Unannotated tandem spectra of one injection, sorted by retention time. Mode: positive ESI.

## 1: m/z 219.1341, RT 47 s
[132.106, 157]; [154.947, 44]; [173.130, 167]; [174.132, 67]; [175.890, 26]; [176.118, 33]; [197.021, 82]; [219.136, 1000]

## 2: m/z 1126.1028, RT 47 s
[188.072, 366]; [203.139, 48]; [205.098, 1000]; [206.102, 75]; [922.011, 241]; [923.008, 42]

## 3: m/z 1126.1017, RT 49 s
[188.072, 354]; [189.076, 56]; [203.143, 40]; [205.099, 1000]; [206.103, 100]; [922.020, 246]; [923.040, 45]

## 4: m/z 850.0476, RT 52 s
[451.956, 88]; [523.964, 118]; [543.965, 66]; [584.971, 76]; [655.982, 198]; [675.977, 186]; [808.003, 1000]; [809.008, 198]; [810.014, 80]; [850.051, 479]

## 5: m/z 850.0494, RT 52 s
[319.937, 133]; [451.947, 58]; [471.956, 55]; [543.963, 57]; [556.031, 52]; [675.975, 302]; [693.997, 53]; [807.996, 1000]; [808.993, 124]; [850.040, 350]

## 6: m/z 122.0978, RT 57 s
[84.958, 104]; [104.009, 147]; [105.071, 1000]

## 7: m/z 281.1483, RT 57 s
[83.087, 216]; [166.086, 305]; [183.150, 309]; [197.048, 259]; [200.075, 192]; [235.201, 230]; [263.094, 188]; [269.132, 174]; [279.112, 230]; [281.151, 1000]

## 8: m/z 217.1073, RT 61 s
[91.052, 257]; [103.053, 333]; [116.000, 207]; [143.991, 226]; [154.990, 157]; [166.094, 306]; [197.019, 142]; [217.105, 1000]

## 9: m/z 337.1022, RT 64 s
[157.098, 684]; [218.094, 442]; [264.136, 295]; [297.172, 516]; [311.993, 442]; [321.292, 516]; [331.220, 516]; [332.214, 684]; [333.176, 673]; [335.223, 1000]

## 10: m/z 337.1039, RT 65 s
[158.080, 137]; [189.086, 142]; [256.145, 140]; [277.218, 172]; [279.128, 148]; [285.736, 306]; [297.176, 172]; [319.197, 140]; [329.194, 140]; [337.101, 1000]

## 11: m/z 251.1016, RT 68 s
[97.101, 58]; [166.084, 299]; [183.137, 289]; [192.105, 193]; [207.111, 232]; [209.086, 158]; [243.053, 138]; [251.102, 1000]

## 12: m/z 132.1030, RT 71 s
[103.053, 495]; [113.065, 495]; [115.953, 165]; [132.099, 1000]

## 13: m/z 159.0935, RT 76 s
[78.885, 43]; [85.065, 154]; [131.083, 171]; [131.971, 140]; [134.176, 40]; [159.091, 1000]

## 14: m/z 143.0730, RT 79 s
[142.958, 332]; [143.072, 1000]

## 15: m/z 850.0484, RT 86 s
[246.921, 49]; [319.936, 49]; [359.938, 55]; [543.956, 47]; [563.987, 72]; [583.975, 50]; [675.976, 88]; [808.001, 1000]; [808.996, 160]; [850.045, 289]

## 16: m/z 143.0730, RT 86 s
[97.104, 1000]; [98.970, 435]; [125.097, 609]; [138.994, 565]

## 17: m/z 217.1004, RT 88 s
[83.086, 869]; [97.983, 551]; [145.085, 768]; [157.048, 391]; [158.079, 1000]

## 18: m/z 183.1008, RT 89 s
[97.967, 86]; [113.961, 148]; [131.978, 156]; [138.091, 172]; [140.953, 84]; [141.958, 454]; [159.975, 322]; [165.058, 106]; [177.986, 181]; [183.100, 1000]

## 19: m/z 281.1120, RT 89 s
[97.057, 408]; [120.081, 1000]; [149.021, 993]; [166.078, 492]; [169.021, 531]; [175.091, 916]; [192.052, 477]; [219.175, 431]; [246.083, 631]; [263.242, 508]

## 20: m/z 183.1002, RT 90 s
[97.968, 1000]; [113.967, 578]; [142.091, 711]; [159.969, 953]; [165.092, 578]

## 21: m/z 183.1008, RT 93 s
[97.972, 122]; [157.132, 139]; [159.969, 149]; [160.967, 132]; [164.975, 128]; [183.098, 1000]

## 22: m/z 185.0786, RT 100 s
[97.100, 106]; [121.105, 166]; [149.094, 116]; [160.975, 154]; [166.083, 142]; [178.992, 137]; [179.976, 78]; [185.077, 1000]

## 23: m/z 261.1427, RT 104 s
[98.066, 519]; [132.101, 946]; [156.079, 680]; [162.069, 489]; [170.062, 428]; [188.070, 794]; [244.144, 512]; [245.092, 1000]; [245.145, 473]; [246.092, 725]

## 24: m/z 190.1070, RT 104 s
[98.994, 982]; [121.097, 205]; [144.103, 1000]; [172.094, 427]

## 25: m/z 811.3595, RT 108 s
[176.077, 85]; [239.111, 104]; [264.119, 82]; [266.085, 83]; [267.109, 123]; [326.151, 104]; [536.255, 96]; [665.298, 169]; [748.411, 89]; [811.370, 1000]

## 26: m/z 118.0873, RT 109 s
[117.981, 180]; [118.061, 127]; [118.087, 1000]

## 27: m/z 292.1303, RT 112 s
[111.082, 113]; [139.038, 251]; [172.093, 171]; [183.138, 129]; [188.076, 117]; [207.067, 177]; [246.059, 136]; [246.120, 210]; [290.160, 129]; [292.126, 1000]

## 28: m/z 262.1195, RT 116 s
[104.074, 414]; [158.084, 534]; [170.057, 598]; [171.077, 454]; [184.135, 362]; [188.066, 1000]; [198.105, 391]; [224.132, 362]; [227.160, 477]; [243.131, 373]

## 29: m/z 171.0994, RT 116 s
[144.100, 104]; [171.099, 1000]

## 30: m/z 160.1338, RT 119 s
[113.964, 72]; [125.060, 133]; [160.130, 1000]

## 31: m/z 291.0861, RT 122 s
[116.070, 247]; [123.046, 426]; [124.048, 191]; [139.039, 1000]; [143.057, 194]; [147.042, 207]; [158.113, 188]; [165.056, 549]; [176.097, 312]; [262.034, 333]

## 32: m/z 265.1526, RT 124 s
[91.058, 726]; [120.009, 619]; [127.064, 857]; [130.051, 1000]; [152.070, 786]; [166.088, 524]; [192.975, 917]; [207.221, 774]; [247.118, 905]; [255.138, 702]

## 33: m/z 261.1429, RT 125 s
[116.069, 549]; [120.053, 496]; [132.106, 648]; [215.056, 685]; [215.100, 1000]; [225.152, 721]; [229.136, 595]; [244.118, 784]; [245.070, 496]; [261.147, 820]

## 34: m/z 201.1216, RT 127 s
[95.084, 188]; [97.101, 399]; [113.118, 249]; [132.101, 185]; [140.105, 425]; [158.121, 252]; [173.120, 118]; [183.115, 259]; [184.077, 271]; [201.126, 1000]

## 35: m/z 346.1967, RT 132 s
[185.080, 789]; [186.120, 453]; [187.110, 953]; [215.101, 728]; [216.075, 315]; [229.119, 530]; [253.076, 305]; [295.678, 379]; [327.200, 1000]; [344.236, 346]

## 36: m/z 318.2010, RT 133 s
[102.094, 570]; [158.079, 274]; [159.114, 363]; [187.106, 1000]; [197.078, 355]; [201.121, 352]; [263.179, 278]; [281.100, 574]; [316.207, 489]; [318.198, 678]

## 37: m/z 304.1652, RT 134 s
[109.103, 430]; [156.070, 508]; [160.090, 539]; [165.062, 453]; [206.105, 914]; [208.129, 586]; [224.124, 477]; [269.152, 500]; [287.140, 1000]; [288.137, 414]

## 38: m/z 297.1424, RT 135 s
[120.080, 868]; [135.083, 947]; [166.068, 947]; [201.120, 882]; [203.119, 1000]; [215.110, 882]; [223.102, 803]; [255.139, 829]; [257.266, 921]; [275.257, 934]

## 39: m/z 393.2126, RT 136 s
[87.097, 108]; [113.132, 108]; [148.099, 108]; [166.095, 137]; [185.165, 205]; [215.137, 118]; [243.129, 142]; [261.155, 130]; [317.120, 113]; [393.214, 1000]

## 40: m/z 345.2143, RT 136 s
[133.091, 214]; [169.095, 113]; [187.109, 440]; [214.120, 445]; [215.103, 420]; [229.122, 148]; [246.144, 353]; [327.203, 1000]; [329.209, 125]; [345.216, 761]

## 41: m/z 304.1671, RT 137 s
[110.071, 433]; [134.047, 323]; [143.118, 318]; [159.093, 1000]; [181.130, 305]; [188.072, 840]; [205.096, 345]; [286.161, 292]; [287.133, 473]; [302.141, 257]

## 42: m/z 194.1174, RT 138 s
[84.045, 197]; [120.083, 302]; [171.960, 145]; [194.115, 1000]

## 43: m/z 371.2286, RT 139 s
[106.053, 1000]; [149.058, 695]; [165.998, 695]; [177.107, 719]; [185.126, 768]; [203.091, 866]; [221.141, 926]; [238.131, 731]; [241.079, 866]; [297.165, 793]

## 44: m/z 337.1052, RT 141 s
[120.082, 889]; [134.071, 1000]; [139.048, 856]; [169.074, 867]; [171.111, 989]; [197.131, 889]; [248.164, 745]; [279.121, 756]; [313.139, 723]; [319.278, 734]

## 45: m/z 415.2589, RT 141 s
[86.101, 413]; [133.086, 965]; [196.073, 374]; [230.139, 635]; [231.168, 274]; [245.144, 291]; [328.106, 296]; [348.156, 330]; [352.124, 270]; [415.260, 1000]

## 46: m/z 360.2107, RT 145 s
[145.047, 254]; [170.063, 496]; [184.113, 257]; [189.130, 275]; [207.154, 272]; [217.142, 293]; [229.123, 362]; [231.171, 866]; [243.131, 261]; [360.214, 1000]

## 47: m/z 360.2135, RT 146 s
[110.069, 681]; [170.114, 480]; [171.113, 490]; [205.079, 441]; [213.129, 721]; [215.091, 412]; [231.179, 1000]; [244.132, 402]; [245.128, 564]; [342.130, 422]

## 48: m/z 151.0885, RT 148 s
[106.037, 110]; [123.085, 145]; [133.079, 145]; [151.090, 1000]

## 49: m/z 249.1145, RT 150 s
[86.097, 232]; [113.963, 215]; [132.096, 203]; [173.094, 173]; [173.131, 236]; [176.104, 181]; [189.047, 300]; [221.085, 194]; [239.071, 177]; [249.117, 1000]

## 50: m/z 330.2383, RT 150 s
[85.022, 188]; [171.153, 302]; [173.127, 360]; [199.145, 1000]; [200.145, 431]; [201.123, 292]; [213.156, 317]; [215.144, 414]; [269.153, 231]; [270.143, 284]

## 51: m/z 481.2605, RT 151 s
[130.090, 82]; [167.162, 82]; [201.126, 86]; [252.148, 79]; [279.107, 121]; [279.160, 87]; [281.130, 120]; [285.126, 91]; [328.113, 84]; [481.254, 1000]

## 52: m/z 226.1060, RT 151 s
[121.100, 200]; [138.103, 115]; [177.051, 115]; [185.023, 104]; [189.117, 200]; [191.179, 135]; [204.962, 104]; [209.120, 115]; [210.201, 169]; [226.104, 1000]

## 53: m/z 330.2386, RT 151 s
[107.048, 639]; [149.096, 443]; [171.145, 382]; [185.164, 732]; [199.144, 621]; [201.122, 265]; [213.161, 515]; [215.108, 257]; [269.140, 1000]; [330.236, 941]

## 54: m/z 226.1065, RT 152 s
[109.067, 89]; [113.053, 54]; [118.009, 100]; [165.124, 80]; [172.132, 83]; [182.109, 33]; [195.021, 149]; [203.056, 37]; [207.955, 63]; [226.109, 1000]

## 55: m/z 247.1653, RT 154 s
[160.132, 399]; [173.125, 500]; [174.133, 108]; [182.118, 103]; [190.110, 69]; [200.127, 90]; [201.123, 167]; [228.121, 271]; [231.124, 86]; [247.165, 1000]

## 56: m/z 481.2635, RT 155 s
[120.082, 121]; [183.119, 45]; [186.117, 66]; [204.092, 52]; [204.124, 96]; [205.133, 50]; [223.059, 50]; [279.174, 222]; [280.183, 73]; [481.268, 1000]

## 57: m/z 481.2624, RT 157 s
[183.102, 45]; [204.122, 51]; [233.049, 28]; [268.114, 28]; [277.060, 28]; [279.172, 104]; [355.184, 32]; [395.203, 30]; [411.207, 31]; [481.263, 1000]

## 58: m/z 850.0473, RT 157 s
[175.990, 146]; [185.945, 86]; [243.931, 80]; [319.929, 82]; [605.227, 86]; [675.975, 213]; [695.979, 105]; [807.995, 1000]; [808.991, 188]; [850.041, 482]

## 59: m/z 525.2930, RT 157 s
[89.051, 86]; [96.081, 100]; [181.049, 168]; [199.054, 86]; [203.121, 89]; [237.116, 82]; [279.191, 109]; [283.114, 88]; [370.167, 89]; [525.287, 1000]

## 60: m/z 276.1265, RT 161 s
[95.084, 87]; [134.095, 72]; [141.080, 90]; [169.086, 192]; [172.134, 89]; [205.080, 105]; [230.117, 149]; [242.145, 87]; [259.147, 87]; [276.126, 1000]

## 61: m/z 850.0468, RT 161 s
[228.916, 59]; [267.011, 64]; [375.137, 66]; [388.978, 55]; [521.967, 70]; [543.961, 65]; [675.978, 71]; [808.007, 1000]; [809.006, 179]; [850.054, 428]

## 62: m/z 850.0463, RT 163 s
[250.917, 48]; [431.949, 48]; [451.947, 71]; [543.949, 51]; [563.959, 53]; [675.981, 69]; [808.003, 1000]; [809.004, 166]; [810.003, 53]; [850.045, 354]

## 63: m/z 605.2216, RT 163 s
[167.075, 183]; [234.162, 191]; [245.153, 198]; [270.147, 176]; [307.148, 186]; [365.134, 158]; [398.153, 191]; [544.343, 163]; [565.974, 165]; [605.227, 1000]

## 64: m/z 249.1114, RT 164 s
[120.080, 113]; [131.052, 113]; [177.109, 137]; [194.124, 189]; [203.108, 72]; [209.069, 104]; [221.122, 85]; [231.102, 91]; [233.103, 99]; [249.110, 1000]

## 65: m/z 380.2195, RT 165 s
[176.038, 311]; [187.142, 440]; [200.077, 316]; [201.131, 335]; [209.078, 302]; [248.123, 349]; [277.119, 316]; [295.099, 407]; [324.219, 354]; [380.218, 1000]

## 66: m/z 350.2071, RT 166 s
[120.085, 831]; [159.073, 935]; [166.091, 883]; [171.115, 896]; [178.124, 857]; [199.144, 1000]; [228.183, 870]; [325.041, 948]; [333.166, 883]; [348.159, 857]

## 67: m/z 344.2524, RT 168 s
[132.100, 217]; [181.047, 1000]; [185.171, 132]; [199.061, 151]; [199.183, 172]; [213.158, 654]; [215.155, 168]; [227.175, 255]; [235.128, 136]; [344.252, 238]

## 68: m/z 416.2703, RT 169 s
[86.098, 158]; [129.102, 194]; [130.088, 163]; [163.085, 219]; [166.071, 194]; [185.162, 648]; [213.160, 1000]; [246.181, 209]; [249.123, 194]; [290.213, 163]

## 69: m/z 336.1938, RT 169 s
[136.063, 592]; [143.121, 959]; [166.086, 1000]; [170.081, 503]; [171.112, 891]; [187.076, 497]; [204.125, 660]; [271.181, 490]; [277.145, 456]; [279.174, 449]

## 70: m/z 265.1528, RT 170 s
[95.090, 56]; [120.080, 206]; [143.082, 60]; [171.079, 56]; [189.100, 62]; [191.117, 220]; [194.118, 800]; [219.110, 200]; [249.113, 918]; [265.151, 1000]

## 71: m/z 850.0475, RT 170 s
[266.934, 44]; [308.954, 43]; [407.074, 45]; [505.137, 80]; [543.964, 71]; [575.212, 48]; [675.977, 101]; [807.999, 1000]; [808.995, 102]; [850.054, 504]

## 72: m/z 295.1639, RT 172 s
[120.079, 218]; [121.071, 443]; [136.977, 222]; [167.148, 276]; [181.052, 343]; [183.098, 218]; [183.122, 209]; [194.117, 1000]; [221.129, 226]; [237.101, 226]

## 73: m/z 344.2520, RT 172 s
[127.041, 204]; [127.101, 186]; [163.070, 381]; [171.085, 211]; [177.089, 255]; [181.052, 673]; [185.169, 626]; [186.168, 208]; [213.160, 1000]; [307.105, 245]

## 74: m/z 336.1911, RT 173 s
[132.102, 1000]; [143.121, 881]; [179.120, 571]; [240.123, 682]; [243.114, 873]; [257.132, 643]; [274.095, 571]; [291.166, 516]; [298.196, 651]; [319.102, 524]

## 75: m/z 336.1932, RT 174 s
[93.074, 773]; [95.048, 527]; [101.059, 473]; [143.104, 555]; [149.024, 464]; [171.100, 636]; [261.164, 1000]; [298.199, 955]; [300.182, 464]; [329.194, 455]

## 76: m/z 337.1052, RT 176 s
[84.046, 266]; [97.064, 195]; [143.118, 211]; [147.064, 188]; [166.087, 201]; [171.114, 179]; [227.161, 175]; [228.130, 169]; [313.204, 188]; [337.106, 1000]

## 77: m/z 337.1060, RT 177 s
[139.054, 946]; [156.142, 989]; [166.078, 695]; [167.072, 761]; [178.119, 1000]; [201.130, 630]; [227.065, 707]; [231.077, 761]; [280.061, 674]; [335.262, 695]

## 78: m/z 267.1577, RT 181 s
[93.069, 592]; [101.063, 889]; [174.062, 691]; [192.124, 666]; [205.088, 827]; [207.099, 1000]; [209.117, 580]; [237.107, 827]; [249.109, 519]; [249.148, 568]

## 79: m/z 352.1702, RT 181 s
[121.041, 363]; [156.078, 370]; [159.090, 1000]; [175.085, 270]; [183.098, 256]; [186.090, 307]; [264.090, 256]; [335.150, 837]; [336.143, 407]; [350.219, 278]

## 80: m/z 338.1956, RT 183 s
[95.085, 54]; [97.067, 65]; [133.086, 118]; [143.113, 63]; [159.096, 69]; [262.115, 58]; [318.190, 70]; [320.182, 55]; [336.169, 80]; [338.193, 1000]

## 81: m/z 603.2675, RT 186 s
[197.078, 66]; [227.058, 224]; [228.062, 93]; [245.072, 281]; [263.076, 122]; [326.242, 85]; [339.170, 65]; [415.163, 1000]; [416.165, 176]; [600.248, 61]

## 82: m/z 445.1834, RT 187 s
[120.080, 113]; [155.079, 82]; [225.150, 74]; [256.135, 72]; [280.088, 73]; [316.123, 119]; [321.150, 72]; [359.294, 90]; [442.193, 95]; [445.184, 1000]

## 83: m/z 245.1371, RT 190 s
[145.099, 820]; [155.087, 754]; [183.144, 836]; [190.008, 656]; [191.112, 673]; [198.189, 541]; [209.114, 967]; [217.036, 836]; [227.139, 1000]; [229.153, 967]

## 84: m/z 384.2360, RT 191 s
[89.057, 170]; [133.086, 227]; [145.064, 121]; [171.055, 109]; [186.037, 135]; [210.162, 121]; [307.184, 133]; [320.171, 135]; [382.218, 578]; [384.238, 1000]

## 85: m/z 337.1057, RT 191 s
[120.080, 512]; [166.083, 480]; [189.126, 220]; [197.121, 224]; [218.040, 208]; [231.128, 204]; [300.215, 192]; [301.163, 192]; [335.186, 552]; [337.105, 1000]

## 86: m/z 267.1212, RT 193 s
[97.001, 544]; [171.112, 442]; [205.122, 75]; [206.116, 408]; [209.194, 388]; [216.028, 252]; [249.103, 374]; [265.135, 428]; [267.124, 1000]

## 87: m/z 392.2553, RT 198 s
[110.072, 257]; [120.074, 222]; [199.180, 222]; [213.164, 359]; [227.172, 578]; [233.166, 543]; [261.161, 1000]; [321.210, 219]; [348.211, 305]; [392.260, 571]

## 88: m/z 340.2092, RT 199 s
[93.068, 163]; [196.033, 161]; [212.040, 144]; [271.171, 141]; [293.174, 151]; [303.193, 144]; [311.192, 268]; [338.113, 210]; [338.194, 841]; [340.208, 1000]

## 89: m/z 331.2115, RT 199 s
[105.037, 71]; [159.084, 85]; [184.109, 71]; [192.104, 79]; [216.103, 317]; [224.017, 93]; [233.130, 117]; [284.224, 69]; [290.070, 77]; [331.209, 1000]

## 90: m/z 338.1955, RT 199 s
[114.090, 395]; [165.088, 465]; [204.109, 355]; [214.109, 395]; [278.243, 355]; [279.164, 663]; [283.192, 535]; [321.172, 512]; [336.181, 471]; [338.195, 1000]

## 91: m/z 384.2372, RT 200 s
[116.070, 60]; [228.118, 71]; [279.144, 57]; [309.197, 71]; [349.161, 71]; [359.246, 58]; [364.175, 58]; [365.267, 62]; [382.218, 186]; [384.235, 1000]

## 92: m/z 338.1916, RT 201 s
[106.075, 258]; [109.062, 284]; [125.073, 311]; [159.091, 395]; [179.066, 274]; [223.065, 279]; [280.131, 295]; [311.190, 584]; [336.289, 316]; [338.195, 1000]

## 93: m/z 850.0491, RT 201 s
[227.922, 56]; [319.938, 66]; [433.960, 49]; [451.967, 52]; [594.659, 50]; [635.980, 53]; [675.979, 67]; [808.005, 1000]; [809.013, 144]; [850.047, 393]

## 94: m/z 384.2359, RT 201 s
[94.072, 124]; [223.006, 89]; [295.183, 95]; [309.163, 70]; [312.193, 70]; [325.204, 93]; [332.184, 92]; [382.244, 109]; [382.262, 152]; [384.236, 1000]

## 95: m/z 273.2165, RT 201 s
[111.079, 256]; [153.127, 194]; [160.139, 748]; [161.138, 213]; [168.134, 240]; [252.068, 318]; [256.151, 640]; [269.335, 202]; [271.147, 236]; [273.219, 1000]

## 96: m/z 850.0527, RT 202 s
[175.996, 58]; [227.930, 55]; [246.922, 53]; [287.140, 89]; [299.927, 48]; [543.970, 171]; [675.993, 115]; [808.003, 1000]; [809.003, 191]; [850.050, 382]

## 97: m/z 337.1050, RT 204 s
[159.982, 518]; [192.079, 763]; [201.112, 474]; [222.075, 588]; [226.114, 535]; [236.104, 509]; [261.042, 561]; [275.058, 526]; [335.157, 570]; [335.192, 1000]

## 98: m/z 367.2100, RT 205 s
[120.077, 581]; [124.112, 696]; [125.091, 648]; [161.094, 762]; [194.110, 591]; [195.007, 562]; [228.112, 800]; [251.122, 762]; [365.136, 886]; [365.184, 1000]

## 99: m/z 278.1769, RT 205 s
[141.065, 276]; [163.112, 332]; [211.083, 281]; [223.073, 261]; [225.091, 427]; [232.169, 1000]; [236.070, 327]; [237.088, 261]; [255.036, 281]; [257.157, 317]

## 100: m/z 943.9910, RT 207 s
[233.097, 91]; [239.090, 86]; [324.151, 98]; [435.019, 79]; [464.238, 89]; [628.250, 96]; [738.197, 96]; [779.640, 105]; [941.479, 82]; [943.992, 1000]

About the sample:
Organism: Homo sapiens
Acquired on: maXis
Preparation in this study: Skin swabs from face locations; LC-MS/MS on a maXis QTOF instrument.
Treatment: Colgate facial cleanser
Time: day 14, 4 hours after use
Material: facial skin swab
Study: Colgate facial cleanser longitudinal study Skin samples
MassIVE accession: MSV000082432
